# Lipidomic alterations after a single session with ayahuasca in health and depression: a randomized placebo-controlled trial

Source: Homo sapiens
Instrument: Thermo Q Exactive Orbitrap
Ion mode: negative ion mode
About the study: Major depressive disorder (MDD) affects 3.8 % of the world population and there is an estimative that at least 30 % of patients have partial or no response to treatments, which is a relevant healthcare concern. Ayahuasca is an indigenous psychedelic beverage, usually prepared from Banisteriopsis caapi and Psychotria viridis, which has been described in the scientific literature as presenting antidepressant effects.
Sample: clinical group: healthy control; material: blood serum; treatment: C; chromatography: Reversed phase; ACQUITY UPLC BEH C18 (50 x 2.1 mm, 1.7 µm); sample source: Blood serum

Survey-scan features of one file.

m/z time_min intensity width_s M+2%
433.9553 7.62 1.0e5 19 -
234.9758 7.63 9.7e4 140 -
233.9785 7.63 8.6e4 25 -
270.2521 7.64 8.5e4 12 -
285.2072 7.64 7.8e4 4 -
204.0265 7.64 7.0e4 9 -
467.2862 7.65 1.3e5 30 -
141.0920 7.65 1.0e5 19 -
223.7983 7.65 9.4e4 21 -
442.9797 7.65 9.1e4 30 -
146.9719 7.67 1.2e5 13 -
333.1556 7.67 7.9e4 12 -
197.9631 7.68 1.4e5 25 -
364.9281 7.68 9.8e4 14 -
117.0557 7.68 8.1e4 52 -
328.9589 7.69 2.9e5 151 -
236.9531 7.69 1.0e5 30 -
301.1656 7.69 7.1e4 18 -
301.0108 7.69 6.9e4 16 -
147.9630 7.70 1.6e5 30 -
130.9922 7.70 1.5e5 35 -
365.8886 7.70 1.1e5 25 -
442.8662 7.70 1.0e5 22 -
469.8851 7.70 9.9e4 27 -
289.1295 7.70 7.4e4 4 -
497.3152 7.70 7.0e4 10 -
316.9244 7.72 8.3e4 7 -
412.8737 7.73 7.8e4 8 -
371.1705 7.73 7.6e4 22 -
424.8564 7.74 7.7e4 17 -
407.1866 7.77 8.3e4 7 -
512.8385 7.77 7.6e4 11 -
452.0726 7.77 7.1e4 6 -
229.1443 7.78 8.7e4 12 -
145.0869 7.78 7.0e4 12 -
274.9718 7.80 3.4e5 36 -
213.0155 7.80 9.0e4 10 -
410.1621 7.80 7.7e4 15 -
141.0112 7.82 2.3e5 13 -
387.2026 7.82 9.1e4 98 -
261.1343 7.82 8.4e4 10 -
183.0047 7.82 7.2e4 13 -
580.3622 7.83 1.5e5 16 -
347.8782 7.83 8.0e4 26 -
234.9288 7.83 7.5e4 10 -
129.0193 7.84 8.5e4 56 -
494.8274 7.84 7.4e4 9 -
184.0980 7.84 7.2e4 3 -
465.5774 7.86 1.1e5 6 -
352.9488 7.86 1.0e5 30 -
599.2149 7.86 9.5e4 6 -
255.1237 7.86 8.1e4 31 -
209.0671 7.86 7.3e4 10 -
389.1817 7.88 1.1e5 19 -
246.9941 7.88 7.5e4 9 -
299.1863 7.88 7.5e4 13 -
168.0302 7.89 1.1e5 24 -
453.2979 7.89 1.0e5 7 -
473.2765 7.89 7.7e4 7 -
435.8610 7.90 8.5e4 38 -
259.1187 7.91 1.0e5 13 -
257.1031 7.91 9.2e4 18 -
122.0328 7.91 9.0e4 27 -
226.1450 7.91 8.8e4 4 -
225.1133 7.91 8.7e4 29 -
287.0446 7.91 8.3e4 15 -
149.0607 7.91 8.2e4 5 -
165.0407 7.93 9.4e4 14 -
229.0448 7.93 7.8e4 4 -
213.0770 7.93 7.4e4 6 -
372.8656 7.94 1.1e5 30 -
572.8048 7.94 1.0e5 22 -
302.9991 7.94 1.0e5 6 -
463.2924 7.94 7.7e4 10 -
229.1081 7.95 8.4e4 12 -
149.0094 7.95 7.7e4 11 -
175.0975 7.95 7.2e4 6 -
282.9710 7.96 9.0e4 7 -
333.1553 7.96 7.9e4 13 -
871.6891 7.96 7.0e4 6 -
624.2357 7.98 1.7e5 38 -
375.2027 7.98 8.8e4 28 -
141.0116 7.99 2.2e5 16 -
465.0330 8.00 1.4e5 6 -
417.3394 8.00 1.2e5 4 -
563.2765 8.00 1.1e5 7 -
187.1339 8.00 1.1e5 22 -
141.0920 8.00 1.1e5 18 -
415.2334 8.00 1.1e5 11 -
173.0455 8.00 1.1e5 22 -
178.1237 8.00 1.0e5 18 -
182.9885 8.00 7.8e4 7 -
137.0275 8.01 4.3e5 129 -
301.0777 8.01 1.4e5 25 -
357.1919 8.01 1.4e5 28 -
568.2261 8.01 1.2e5 16 -
131.0614 8.01 8.6e4 29 -
174.9924 8.01 7.7e4 3 -
223.0282 8.01 7.6e4 19 -
548.2576 8.03 2.7e5 36 -
569.2228 8.03 1.4e5 24 -
375.1663 8.03 1.4e5 25 -
452.0729 8.03 1.4e5 12 -
299.1499 8.03 1.1e5 35 -
440.2504 8.03 9.9e4 7 -
381.0333 8.03 9.8e4 28 -
425.0536 8.03 9.5e4 10 -
137.0246 8.03 9.1e4 26 -
159.9754 8.03 6.9e4 6 -
763.5877 8.04 1.8e5 18 -
430.8353 8.04 1.1e5 104 -
538.9993 8.04 9.7e4 6 -
556.3017 8.04 9.6e4 5 -
183.0047 8.04 8.1e4 12 -
184.0979 8.04 7.6e4 8 -
403.1962 8.04 7.2e4 7 -
405.2737 8.05 2.4e5 5 -
246.9942 8.05 1.3e5 7 -
217.1081 8.05 1.2e5 17 -
118.0411 8.05 1.0e5 30 -
264.9462 8.05 1.0e5 7 -
663.3186 8.05 1.0e5 8 -
169.0170 8.05 8.5e4 11 -
475.2537 8.05 8.0e4 13 -
465.5680 8.06 1.2e5 16 -
568.3623 8.06 1.0e5 10 -
116.6989 8.06 7.5e4 6 -
178.0954 8.08 1.1e5 67 -
245.1031 8.08 1.0e5 44 -
171.0663 8.08 9.5e4 5 -
789.6128 8.09 2.5e5 38 -
687.5724 8.09 2.4e5 45 -
660.5532 8.09 1.8e5 14 -
401.2182 8.09 1.0e5 47 -
224.9929 8.09 7.9e4 7 -
413.2210 8.09 7.2e4 5 -
684.5973 8.10 3.9e5 24 -
312.2989 8.10 1.6e5 20 -
243.1601 8.10 1.2e5 35 -
371.1703 8.10 9.8e4 8 -
229.1079 8.10 8.3e4 6 -
414.8867 8.11 2.3e5 11 -
390.9142 8.11 1.4e5 10 -
275.0264 8.11 1.1e5 24 -
459.2612 8.11 1.1e5 13 -
641.2604 8.11 9.5e4 7 -
354.0138 8.11 8.9e4 7 -
255.1238 8.12 1.3e5 16 -
331.1764 8.12 1.2e5 33 -
255.9607 8.12 8.9e4 5 -
383.3167 8.12 7.7e4 6 -
378.0593 8.12 7.1e4 6 -
567.2245 8.14 2.8e5 44 -
465.0482 8.14 2.0e5 10 -
159.1025 8.14 1.2e5 5 -
125.0431 8.14 1.1e5 28 -
640.2655 8.14 1.0e5 7 -
155.1077 8.14 1.0e5 29 -
301.1292 8.14 7.6e4 5 -
532.2871 8.15 1.4e5 14 -
245.9969 8.15 1.4e5 7 -
213.0154 8.15 1.3e5 14 -
174.9923 8.15 9.3e4 12 -
215.1652 8.15 8.1e4 7 -
394.9811 8.15 8.1e4 7 -
317.1966 8.15 8.0e4 4 -
597.2180 8.16 2.3e5 61 -
300.2626 8.16 1.6e5 12 -
687.5422 8.16 1.1e5 7 -
717.4621 8.16 1.1e5 12 -
525.3091 8.16 1.0e5 7 -
341.2699 8.16 1.0e5 7 -
431.0298 8.16 9.7e4 8 -
112.0015 8.16 9.2e4 4 -
358.9456 8.16 8.8e4 8 -
329.1606 8.17 1.6e5 28 -
495.3177 8.17 1.3e5 4 -
465.5830 8.19 2.0e5 17 -
681.5780 8.19 1.3e5 5 -
397.3317 8.19 1.3e5 21 -
318.9951 8.19 1.3e5 12 -
173.0455 8.19 9.4e4 5 -
445.2428 8.19 9.2e4 7 -
116.5790 8.19 8.1e4 7 -
521.2832 8.20 1.8e5 5 -
283.1915 8.20 1.2e5 6 -
843.5928 8.21 3.2e5 39 -
857.5181 8.21 1.9e5 4 -
285.2072 8.21 1.1e5 13 -
341.1961 8.21 1.0e5 10 -
332.8840 8.21 9.9e4 10 -
216.0043 8.21 8.4e4 6 -
141.0111 8.22 2.5e5 9 -
412.8958 8.22 1.5e5 15 -
140.9731 8.22 1.4e5 15 -
116.4531 8.22 8.1e4 3 -
537.4877 8.24 1.3e5 12 -
285.0263 8.24 1.3e5 22 -
457.2444 8.24 9.8e4 7 -
139.0070 8.25 2.1e5 13 -
180.0666 8.25 1.8e5 78 -
417.3404 8.25 1.8e5 14 -
485.2133 8.25 1.5e5 14 -
284.0303 8.25 1.4e5 18 -
248.0800 8.26 1.9e5 26 -
431.2277 8.26 1.4e5 18 -
361.1869 8.26 1.1e5 4 -
197.9630 8.26 9.1e4 5 -
141.0625 8.27 1.4e5 10 -
833.5190 8.27 1.2e5 3 -
685.6009 8.27 1.1e5 7 -
313.2384 8.27 9.4e4 15 -
122.0328 8.27 8.8e4 8 -
465.4304 8.28 4.2e5 24 -
841.5783 8.28 3.5e5 28 -
465.0397 8.28 3.5e5 19 -
271.2282 8.28 1.7e5 23 -
183.0330 8.28 1.4e5 36 -
306.0264 8.28 1.3e5 10 -
157.0505 8.28 1.3e5 23 -
303.1449 8.28 1.3e5 11 -
209.0044 8.28 1.1e5 10 -
127.0400 8.28 1.1e5 8 -
331.1397 8.30 1.7e5 41 -
216.9179 8.30 1.4e5 35 -
691.3399 8.30 1.2e5 6 -
413.2203 8.30 1.1e5 6 -
192.1394 8.31 1.5e5 23 -
437.0252 8.31 1.4e5 4 -
173.1181 8.31 1.2e5 11 -
496.8894 8.31 1.0e5 8 -
465.5690 8.32 3.8e5 3 -
522.2385 8.32 2.7e5 16 -
379.2521 8.32 2.4e5 33 -
257.1032 8.32 1.7e5 21 -
818.5910 8.32 1.5e5 14 -
446.2606 8.32 1.4e5 9 -
466.4334 8.32 1.4e5 17 -
213.0153 8.32 1.4e5 12 -
227.1291 8.32 1.3e5 8 -
790.6158 8.32 1.2e5 24 -
301.1295 8.32 1.1e5 8 -
213.0257 8.33 2.6e5 23 -
300.0810 8.33 2.0e5 41 -
252.9787 8.33 1.6e5 8 -
640.2648 8.33 1.5e5 9 -
449.0988 8.33 1.4e5 31 -
158.9888 8.33 1.3e5 7 -
371.1708 8.33 1.3e5 10 -
393.2674 8.33 1.3e5 4 -
466.3539 8.34 1.4e5 12 -
440.2502 8.34 1.4e5 10 -
687.5417 8.34 1.3e5 9 -
291.0078 8.34 1.0e5 5 -
242.2207 8.36 3.3e5 30 -
257.1396 8.36 1.7e5 56 -
224.0232 8.36 1.2e5 24 -
257.1758 8.36 9.8e4 6 -
172.1424 8.37 2.4e5 87 -
276.9430 8.38 1.8e5 9 -
418.9137 8.38 1.6e5 20 -
283.1916 8.38 1.2e5 20 -
364.8887 8.38 1.2e5 9 -
302.9990 8.38 1.1e5 13 -
141.0110 8.39 3.0e5 13 -
543.3201 8.39 1.9e5 14 -
271.1189 8.39 1.7e5 34 -
203.0295 8.39 1.5e5 20 -
186.1135 8.39 1.3e5 15 -
817.5786 8.41 1.7e5 34 -
478.3257 8.41 1.6e5 4 -
588.3074 8.41 1.2e5 12 -
387.3295 8.41 1.2e5 7 -
341.1961 8.41 1.0e5 8 -
411.3483 8.42 1.8e5 28 -
565.3790 8.42 1.6e5 7 -
354.0140 8.42 1.3e5 12 -
201.0768 8.42 1.1e5 9 -
731.4772 8.43 2.1e5 18 -
466.2656 8.43 1.9e5 11 -
141.0612 8.43 1.8e5 29 -
317.1604 8.43 1.8e5 49 -
217.0877 8.43 1.7e5 29 -
216.9890 8.43 1.3e5 6 -
268.9013 8.43 1.1e5 8 -
178.0954 8.43 1.0e5 5 -
662.5286 8.44 4.5e5 36 -
468.2469 8.44 2.6e5 35 -
339.2902 8.44 2.3e5 35 -
253.2174 8.44 2.2e5 16 -
234.1580 8.44 2.2e5 10 -
517.2798 8.44 1.9e5 6 -
401.2186 8.44 1.8e5 28 -
603.3058 8.44 1.7e5 9 -
568.3625 8.44 1.5e5 7 -
393.1708 8.44 1.5e5 4 -
331.1765 8.44 1.3e5 12 -
345.2286 8.44 1.2e5 5 -
465.5822 8.45 4.2e5 10 -
845.6118 8.45 4.1e5 36 -
297.2800 8.45 3.5e5 65 -
776.6152 8.45 2.6e5 11 -
446.2462 8.45 2.1e5 5 -
270.2522 8.45 2.0e5 6 -
101.0608 8.45 1.8e5 13 -
373.1864 8.45 1.8e5 23 -
280.2364 8.45 1.5e5 41 -
415.1980 8.45 1.5e5 5 -
245.1031 8.45 1.4e5 9 -
499.2702 8.45 1.4e5 6 -
396.9833 8.45 1.3e5 12 -
441.0172 8.45 1.3e5 7 -
633.4940 8.45 1.2e5 7 -
621.2080 8.46 2.2e5 19 -
621.2620 8.46 1.8e5 22 -
301.1654 8.48 1.6e5 8 -
287.0446 8.48 1.5e5 11 -
178.1237 8.48 1.3e5 15 -
173.0818 8.48 1.1e5 18 -
203.0293 8.49 1.7e5 9 -
100.9335 8.49 9.5e4 5 -
378.0592 8.50 1.6e5 15 -
140.9720 8.50 1.6e5 48 -
487.2096 8.50 1.6e5 7 -
227.1289 8.50 1.5e5 8 -
676.2925 8.50 1.4e5 8 -
299.1865 8.50 9.5e4 5 -
217.0132 8.51 3.4e5 44 -
285.2708 8.51 1.9e5 22 -
267.2329 8.51 1.8e5 15 -
466.0420 8.51 1.8e5 10 -
217.1080 8.51 1.2e5 12 -
625.2869 8.53 1.9e5 29 -
387.3297 8.53 1.8e5 27 -
412.8959 8.53 1.7e5 17 -
127.0401 8.53 1.4e5 17 -
532.2863 8.53 1.4e5 5 -
196.9943 8.53 1.3e5 11 -
562.2878 8.53 1.2e5 7 -
122.0328 8.53 1.1e5 16 -
329.1605 8.54 1.8e5 16 -
173.1182 8.54 1.8e5 11 -
264.9462 8.54 1.5e5 6 -
408.2871 8.54 1.2e5 4 -
855.5923 8.55 2.7e5 26 -
381.3376 8.55 2.4e5 51 -
660.5537 8.55 1.9e5 15 -
336.9099 8.55 1.8e5 15 -
625.2351 8.55 1.5e5 8 -
442.9795 8.55 1.2e5 7 -
116.0799 8.55 1.1e5 21 -
356.9647 8.55 1.1e5 5 -
818.5895 8.56 1.7e5 7 -
112.9824 8.56 1.6e5 20 -
484.3130 8.56 1.4e5 15 -
301.1291 8.56 1.3e5 10 -
221.0667 8.56 9.6e4 11 -
298.1565 8.58 1.6e5 37 -
343.1760 8.58 1.6e5 8 -
659.5499 8.59 3.6e5 31 -
445.2660 8.59 3.6e5 12 -
391.3163 8.59 3.3e5 6 -
691.5606 8.59 2.7e5 14 -
563.2755 8.59 2.2e5 23 -
647.5111 8.59 2.1e5 38 -
663.5289 8.59 1.9e5 34 -
592.3212 8.59 1.7e5 19 -
463.2932 8.59 1.7e5 41 -
299.1500 8.59 1.6e5 8 -
565.3787 8.59 1.6e5 11 -
817.5791 8.59 1.5e5 6 -
681.5773 8.59 1.1e5 6 -
137.0274 8.60 4.4e5 17 -
279.9180 8.60 4.2e5 5 -
423.3842 8.60 3.2e5 35 -
407.2651 8.60 2.6e5 32 -
336.9643 8.60 2.2e5 23 -
199.1340 8.60 2.0e5 14 -
847.6253 8.60 2.0e5 25 -
302.9989 8.60 2.0e5 4 -
685.6004 8.60 1.8e5 10 -
839.5727 8.60 1.7e5 7 -
814.5613 8.60 1.4e5 5 -
221.9994 8.60 1.3e5 11 -
202.9967 8.60 1.3e5 12 -
393.1709 8.60 1.2e5 4 -
186.1134 8.60 1.2e5 6 -
387.2031 8.61 2.0e5 44 -
116.5792 8.61 1.7e5 62 -
216.9886 8.61 1.5e5 6 -
551.3428 8.61 1.5e5 12 -
141.0617 8.61 1.5e5 18 -
243.1602 8.61 1.4e5 6 -
561.3253 8.61 1.4e5 10 -
371.2078 8.61 1.3e5 7 -
228.0454 8.62 3.0e5 13 -
391.3057 8.62 2.7e5 39 -
239.1289 8.62 1.7e5 41 -
751.5679 8.62 1.3e5 7 -
242.1761 8.64 2.4e5 81 -
